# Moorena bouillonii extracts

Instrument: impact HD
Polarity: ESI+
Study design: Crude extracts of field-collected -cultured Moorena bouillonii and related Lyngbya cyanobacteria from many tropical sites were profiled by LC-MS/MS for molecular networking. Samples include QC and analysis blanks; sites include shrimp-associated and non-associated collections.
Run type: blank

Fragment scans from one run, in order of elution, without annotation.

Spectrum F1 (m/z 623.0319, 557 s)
strong (>30%): 477.9854 540.0038 558.0155 623.0314
medium (5-30%): 289.9316 331.9449 351.9531 393.9640 413.9712 415.9679 455.9822 457.9814 475.9905 541.0068

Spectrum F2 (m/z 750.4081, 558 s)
strong (>30%): 709.3821 710.3877 711.3838
medium (5-30%): 712.3865 747.7207
weak (<5%): 693.3464 709.3092 713.3885 746.6656 746.7535 747.7598 748.7023 750.4041

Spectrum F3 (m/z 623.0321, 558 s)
strong (>30%): 477.9855 540.0041 623.0319
medium (5-30%): 289.9308 331.9444 351.9523 393.9652 413.9715 415.9681 455.9834 457.9800 475.9897 541.0051 558.0155

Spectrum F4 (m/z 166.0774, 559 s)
strong (>30%): 124.0606
medium (5-30%): 83.0294 107.0332 122.0453 123.0522 125.0603 148.0645 149.0467
weak (<5%): 97.0474 110.0553 135.0676 136.0624

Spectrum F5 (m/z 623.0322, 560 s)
strong (>30%): 477.9865 540.0042 558.0157 623.0320
medium (5-30%): 289.9324 331.9446 351.9519 393.9641 413.9717 415.9670 455.9820 475.9908 541.0076
weak (<5%): 457.9815

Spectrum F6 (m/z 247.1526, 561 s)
strong (>30%): 124.0616 148.0641
medium (5-30%): 80.9156 107.0330 125.0618 149.0619 165.0930 245.1423
weak (<5%): 83.0315 136.0384 164.0943

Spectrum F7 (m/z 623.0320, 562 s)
strong (>30%): 477.9854 540.0045 623.0318
medium (5-30%): 289.9320 331.9445 351.9517 393.9632 413.9722 415.9674 455.9838 457.9794 475.9897 541.0051 558.0152

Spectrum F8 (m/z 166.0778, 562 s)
strong (>30%): 124.0613
medium (5-30%): 83.0286 107.0332 121.0631 123.0641 125.0589 148.0626
weak (<5%): 80.0180 109.0501 120.0293 151.0871 164.0975

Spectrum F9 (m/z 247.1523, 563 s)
strong (>30%): 124.0610
medium (5-30%): 107.0315 125.0641 148.0640 165.0944
weak (<5%): 163.0741 187.0779

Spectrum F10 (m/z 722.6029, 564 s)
strong (>30%): 722.6021
medium (5-30%): 104.0332 105.0417 600.5269
weak (<5%): 184.8676 226.9343 252.8661 259.0970 261.0965 350.3757 601.5262 602.5242 603.5300 720.7396

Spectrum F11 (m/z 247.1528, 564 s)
strong (>30%): 124.0615
medium (5-30%): 107.0323 125.0676 148.0641 165.0938 188.0628 189.0930
weak (<5%): 131.9263 149.0684

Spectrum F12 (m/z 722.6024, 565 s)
strong (>30%): 722.6019
medium (5-30%): 105.0411 600.5313
weak (<5%): 104.0344 106.0470 158.9419 216.9065 226.9371 350.3722 601.5363 602.5247 719.7324 720.5634 720.6506

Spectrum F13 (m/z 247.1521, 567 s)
strong (>30%): 124.0613
medium (5-30%): 107.0326 125.0659 148.0634 165.0914
weak (<5%): 83.0287 149.0683 189.0973

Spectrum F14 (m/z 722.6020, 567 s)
strong (>30%): 722.6025
medium (5-30%): 105.0410 600.5255
weak (<5%): 104.0331 158.9404 206.8789 259.0960 601.5337 602.5163 621.5482 719.5784 719.6741 719.7262 720.7150

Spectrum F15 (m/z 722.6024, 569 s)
strong (>30%): 722.6017
medium (5-30%): 105.0420 600.5229
weak (<5%): 104.0331 106.0487 158.9412 216.9052 226.9381 259.0990 601.5245 602.5278 719.6166 719.7253 720.7446

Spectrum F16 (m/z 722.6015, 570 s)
strong (>30%): 722.6022
medium (5-30%): 105.0411 600.5275
weak (<5%): 104.0335 158.9428 200.9357 226.9338 259.0996 601.5276 719.7069 720.6631 720.7424

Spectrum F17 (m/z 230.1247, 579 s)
strong (>30%): 124.0607 149.0594 230.1250
medium (5-30%): 107.0328 116.9250 118.9415 120.9393 128.9391 148.0644 150.9327 151.9411 172.0638 189.0947

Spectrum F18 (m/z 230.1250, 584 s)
strong (>30%): 107.0328 124.0615 149.0598 230.1237
medium (5-30%): 100.9272 116.9244 118.9396 148.0639 149.9170 150.9335 167.9343 172.0687 189.0925

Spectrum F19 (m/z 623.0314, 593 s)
strong (>30%): 477.9862 540.0040 623.0316
medium (5-30%): 289.9315 331.9451 351.9518 393.9645 413.9709 415.9668 455.9834 457.9785 475.9900 541.0067 558.0143

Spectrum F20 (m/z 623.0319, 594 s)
strong (>30%): 477.9856 540.0042 558.0152 623.0318
medium (5-30%): 289.9311 331.9447 351.9518 393.9649 413.9715 415.9674 455.9836 457.9791 475.9905 541.0070

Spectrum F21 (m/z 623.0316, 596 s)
strong (>30%): 477.9855 540.0045 623.0317
medium (5-30%): 289.9319 331.9456 351.9526 393.9646 413.9716 415.9667 455.9836 457.9790 475.9904 541.0068 558.0153

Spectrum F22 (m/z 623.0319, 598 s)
strong (>30%): 477.9857 540.0043 623.0317
medium (5-30%): 289.9323 331.9452 351.9514 393.9647 413.9710 415.9669 455.9834 475.9902 541.0068 558.0154
weak (<5%): 457.9800

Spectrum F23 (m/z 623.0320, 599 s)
strong (>30%): 477.9855 540.0042 558.0153 623.0320
medium (5-30%): 289.9320 331.9453 351.9521 393.9649 413.9711 415.9666 455.9832 457.9785 475.9903 541.0074
